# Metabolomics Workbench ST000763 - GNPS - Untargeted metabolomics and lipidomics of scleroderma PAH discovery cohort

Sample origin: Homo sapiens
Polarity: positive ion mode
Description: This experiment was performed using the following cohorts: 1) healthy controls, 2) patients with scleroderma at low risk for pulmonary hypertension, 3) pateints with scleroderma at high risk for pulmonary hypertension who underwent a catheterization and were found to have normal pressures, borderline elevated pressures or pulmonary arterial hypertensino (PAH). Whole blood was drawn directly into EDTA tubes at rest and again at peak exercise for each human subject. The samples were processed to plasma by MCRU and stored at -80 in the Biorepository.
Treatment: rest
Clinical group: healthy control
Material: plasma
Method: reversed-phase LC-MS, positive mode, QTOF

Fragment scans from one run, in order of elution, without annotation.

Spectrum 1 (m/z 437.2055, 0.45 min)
**S (>50%)** 377.0440 / 256.9672 / 303.1234 / 402.1958
**M (10-50%)** 209.1152 / 265.0983 / 210.1216 / 401.2945 / 399.1973 / 143.1530 / 384.2585 / 377.0221 / 350.2088 / 59.0650 / 321.1536 / 313.2181 / 280.1584 / 251.1293 / 135.0760 / 317.0151 / 227.2127 / 419.3141

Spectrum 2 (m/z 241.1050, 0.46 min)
**S (>50%)** 181.0849 / 98.9764
**M (10-50%)** 223.0973 / 140.0005 / 180.9789 / 159.0334 / 241.1072
**W (<10%)** 223.1698 / 200.0569 / 163.0760 / 158.9926 / 181.0289 / 153.0483 / 224.1762 / 139.0388 / 199.1450 / 181.1089 / 127.0853 / 54.9893 / 223.1309 / 71.0507 / 135.0388

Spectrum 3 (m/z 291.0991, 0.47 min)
**S (>50%)** 291.1007
**W (<10%)** 274.2047 / 273.1960 / 256.1559 / 249.0079 / 231.0029 / 88.1147 / 109.1031 / 157.1299 / 147.0857 / 249.0200 / 181.0053 / 62.9821 / 59.0639 / 120.0865

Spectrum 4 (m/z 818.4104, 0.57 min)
**S (>50%)** 415.2117
**M (10-50%)** 387.1800 / 432.2386 / 818.4104 / 404.2075 / 119.0857
**W (<10%)** 281.1395 / 267.1221 / 135.0805 / 105.0703

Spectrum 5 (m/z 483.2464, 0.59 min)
**S (>50%)** 483.2470
**M (10-50%)** 415.2070 / 69.0461 / 119.0853
**W (<10%)** 135.0799 / 281.1397 / 423.2204 / 286.1507 / 129.0545 / 421.2903 / 284.1741 / 277.1075 / 429.3369 / 97.0723 / 295.1191

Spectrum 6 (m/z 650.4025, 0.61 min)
**S (>50%)** 650.4031 / 219.1759
**M (10-50%)** 415.2117 / 437.1932
**W (<10%)** 432.2380 / 236.1393 / 438.1921 / 235.1885 / 437.2112 / 119.0840 / 387.1721 / 432.2202 / 632.1084 / 236.1833 / 454.1743 / 434.2406 / 295.1209

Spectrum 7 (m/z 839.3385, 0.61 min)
**S (>50%)** 453.1647
**M (10-50%)** 425.1359 / 839.3358
**W (<10%)** 437.1922

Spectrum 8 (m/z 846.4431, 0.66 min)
**S (>50%)** 415.2087 / 432.2353
**M (10-50%)** 846.4352 / 281.1377 / 119.0854
**W (<10%)** 135.0804 / 397.2003 / 295.1170

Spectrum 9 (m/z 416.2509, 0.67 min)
**S (>50%)** 119.0859 / 120.0893
**W (<10%)** 135.0803 / 136.0838 / 282.1435 / 133.0649 / 107.0861 / 91.0550 / 398.2037 / 281.1380

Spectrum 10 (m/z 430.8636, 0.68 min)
**S (>50%)** 133.0638 / 297.1324
**M (10-50%)** 414.2040 / 395.2899 / 279.1255 / 135.0805 / 281.1429 / 151.0797
**W (<10%)** 119.0876 / 120.0900 / 371.0304 / 105.0714 / 136.0847 / 95.0877 / 69.0369 / 367.3002 / 129.0590 / 413.2951 / 396.1854 / 280.1348 / 99.0471

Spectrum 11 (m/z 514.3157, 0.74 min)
**S (>50%)** 514.3151
**M (10-50%)** 415.2113 / 100.1139 / 119.0865
**W (<10%)** 135.0808 / 281.1386 / 83.0880 / 454.1616 / 512.6783 / 295.1170 / 397.1989 / 55.0581

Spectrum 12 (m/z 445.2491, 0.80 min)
**S (>50%)** 445.2445
**M (10-50%)** 59.0631
**W (<10%)** 427.3325 / 428.3036 / 325.2006 / 316.1859 / 315.1746 / 253.1950 / 400.2369 / 185.1246 / 255.1863 / 88.1164 / 133.1027 / 227.1343 / 108.0894 / 428.2743 / 363.3147 / 325.1828 / 427.3102
